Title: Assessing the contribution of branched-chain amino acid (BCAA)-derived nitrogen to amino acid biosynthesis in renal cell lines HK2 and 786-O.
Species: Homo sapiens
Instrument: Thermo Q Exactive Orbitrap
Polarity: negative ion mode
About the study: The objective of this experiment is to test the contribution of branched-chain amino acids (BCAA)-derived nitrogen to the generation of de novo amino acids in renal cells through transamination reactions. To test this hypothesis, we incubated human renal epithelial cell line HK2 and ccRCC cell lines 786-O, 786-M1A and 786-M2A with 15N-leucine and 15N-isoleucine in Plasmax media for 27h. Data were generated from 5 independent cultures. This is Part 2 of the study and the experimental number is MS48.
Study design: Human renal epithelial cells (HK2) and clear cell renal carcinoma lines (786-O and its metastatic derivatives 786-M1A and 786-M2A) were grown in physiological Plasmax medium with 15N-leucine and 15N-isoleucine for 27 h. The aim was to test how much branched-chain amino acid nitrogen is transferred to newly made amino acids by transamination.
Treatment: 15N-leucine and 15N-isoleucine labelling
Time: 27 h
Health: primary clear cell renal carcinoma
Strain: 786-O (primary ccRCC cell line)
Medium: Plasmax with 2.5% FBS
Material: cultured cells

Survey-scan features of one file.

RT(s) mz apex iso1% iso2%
554 192.911 7.5e4 - -
554 482.931 7.4e4 - -
554 375.928 6.9e4 - -
555 84.009 4.8e5 - -
555 89.024 3.6e5 - -
555 78.919 1.5e5 - -
555 254.881 1.5e5 - -
555 335.935 1.3e5 - -
555 292.891 9.3e4 - -
555 183.015 6.5e4 - -
555 332.858 5.8e4 - -
555 370.868 5.4e4 - -
555 441.899 4.7e4 - -
556 179.055 3.3e5 - -
556 286.911 1.8e5 - -
556 117.928 8.5e4 - -
556 277.047 7.4e4 - -
556 288.908 7.3e4 - -
556 140.978 6.6e4 - -
556 314.930 5.3e4 - -
558 242.051 4.5e5 13 -
558 89.037 2.2e5 - -
558 113.024 2.1e5 - -
558 234.921 1.4e5 - -
558 228.931 1.4e5 - -
558 162.960 1.3e5 - -
558 155.946 1.2e5 - -
558 143.035 1.0e5 - -
558 174.961 8.5e4 - -
558 188.939 8.4e4 - -
558 350.860 5.8e4 - -
559 105.936 4.9e5 - -
559 174.954 4.5e5 - -
559 310.114 2.2e5 - -
559 195.905 2.2e5 - -
559 233.924 1.9e5 - -
559 310.901 1.8e5 - -
559 78.919 1.6e5 - -
559 146.965 1.5e5 - -
559 119.035 1.0e5 - -
559 172.949 5.1e4 - -
560 235.953 3.8e5 - -
560 140.919 1.1e5 - -
560 155.071 6.7e4 - -
560 109.052 6.6e4 - -
561 238.108 8.9e4 - -
561 219.185 8.9e4 - -
561 299.040 7.3e4 - -
561 389.077 6.8e4 - -
561 298.000 6.3e4 - -
561 196.903 5.8e4 - -
563 121.029 8.3e5 - -
563 301.058 3.5e5 12 -
563 262.005 2.1e5 - -
563 258.008 1.4e5 - -
563 304.016 1.3e5 - -
563 327.076 8.1e4 - -
563 411.089 7.8e4 - -
563 430.109 6.5e4 - -
563 283.101 5.8e4 - -
563 411.059 4.9e4 - -
564 277.058 5.0e5 - -
564 96.977 3.6e5 - -
564 76.970 3.6e5 - -
564 115.920 1.4e5 - -
564 163.061 1.1e5 - -
564 294.179 1.1e5 - -
564 542.128 5.2e4 - -
564 181.071 5.1e4 - -
564 236.026 4.7e4 - -
565 334.125 7.3e5 13 -
565 89.037 4.8e5 - -
565 310.125 2.7e5 - -
565 154.055 2.2e5 - -
565 192.036 1.9e5 - -
565 305.095 1.8e5 - -
565 170.082 1.4e5 - -
565 589.215 7.4e4 - -
565 406.004 6.0e4 - -
565 458.146 5.2e4 - -
565 226.108 5.0e4 - -
566 188.092 2.4e5 - -
566 124.121 1.5e5 - -
566 240.143 1.4e5 - -
566 149.045 8.3e4 - -
566 343.063 6.9e4 - -
566 349.161 6.6e4 - -
566 105.055 5.2e4 - -
566 307.166 4.6e4 - -
568 328.027 7.9e5 10 10
568 95.980 4.9e5 - -
568 112.051 3.3e5 - -
568 436.164 1.7e5 - -
568 540.215 1.6e5 - -
568 159.066 1.4e5 - -
568 693.266 9.0e4 - -
568 219.166 8.9e4 - -
568 279.076 8.4e4 - -
568 371.065 5.3e4 - -
568 239.077 4.8e4 - -
569 103.999 5.4e5 - -
569 102.056 3.8e5 - -
569 154.055 2.7e5 - -
569 304.027 2.6e5 - -
569 128.035 2.3e5 - -
569 261.131 1.7e5 - -
569 186.019 1.4e5 - -
569 154.081 1.3e5 - -
569 271.102 1.3e5 - -
569 131.059 8.5e4 - -
569 671.284 8.0e4 - -
569 136.051 7.1e4 - -
569 239.129 6.8e4 - -
569 562.197 6.8e4 - -
569 109.040 5.4e4 - -
569 649.303 4.8e4 - -
570 169.098 6.4e5 - -
570 127.897 3.0e5 - -
570 214.044 2.2e5 - -
570 215.039 1.4e5 - -
570 341.149 1.4e5 - -
570 394.146 1.2e5 - -
570 112.040 1.0e5 - -
570 88.037 8.7e4 - -
570 215.092 8.2e4 - -
570 170.054 7.9e4 - -
570 96.020 4.8e4 - -
571 239.139 8.5e5 - -
571 155.059 3.8e5 6 -
571 147.029 3.4e5 - -
571 205.832 2.2e5 - -
571 114.936 2.0e5 - -
571 162.076 1.5e5 - -
571 94.993 9.3e4 - -
571 142.050 7.2e4 - -
571 269.982 4.7e4 - -
573 288.119 7.3e5 8 -
573 125.900 6.6e5 - -
573 110.072 3.0e5 - -
573 93.046 2.7e5 - -
573 137.035 2.3e5 - -
573 125.001 1.4e5 - -
573 295.102 8.8e4 - -
573 125.060 4.9e4 - -
574 93.001 2.4e5 - -
574 300.085 2.2e5 - -
574 181.027 2.0e5 - -
574 466.167 1.4e5 - -
574 318.080 1.2e5 - -
574 262.144 1.2e5 - -
574 244.118 1.2e5 - -
574 253.958 1.0e5 - -
574 78.957 8.8e4 - -
574 92.025 8.6e4 - -
574 149.060 7.2e4 - -
574 318.070 7.0e4 - -
574 198.864 6.6e4 - -
575 96.969 6.3e5 - -
575 340.077 2.9e5 - -
575 309.131 2.1e5 - -
575 289.116 2.0e5 - -
575 381.109 2.0e5 - -
575 154.083 1.8e5 - -
575 297.046 1.7e5 - -
575 282.091 1.5e5 - -
575 154.043 1.5e5 - -
575 251.960 1.4e5 - -
575 409.146 1.3e5 - -
575 78.959 1.3e5 - -
575 442.167 1.0e5 - -
575 171.000 9.6e4 - -
575 303.095 8.1e4 - -
575 86.025 7.8e4 - -
575 332.116 7.6e4 - -
575 170.101 7.3e4 - -
575 666.248 7.3e4 - -
575 170.984 6.1e4 - -
575 219.142 5.1e4 - -
575 238.044 4.7e4 - -
576 302.100 7.0e5 12 -
576 242.079 4.5e5 - -
576 230.019 4.1e5 - -
576 428.108 3.9e5 14 -
576 152.995 2.9e5 - -
576 154.056 2.6e5 - -
576 411.164 2.5e5 19 -
576 316.116 2.3e5 - -
576 575.197 2.2e5 26 -
576 213.016 2.0e5 - -
576 402.077 1.9e5 - -
576 154.041 1.8e5 - -
576 324.057 1.8e5 - -
576 207.003 1.6e5 - -
576 644.267 1.6e5 - -
576 254.988 1.6e5 - -
576 597.179 1.2e5 - -
576 149.097 1.1e5 - -
576 171.013 1.0e5 - -
576 170.982 8.9e4 - -
576 171.029 8.3e4 - -
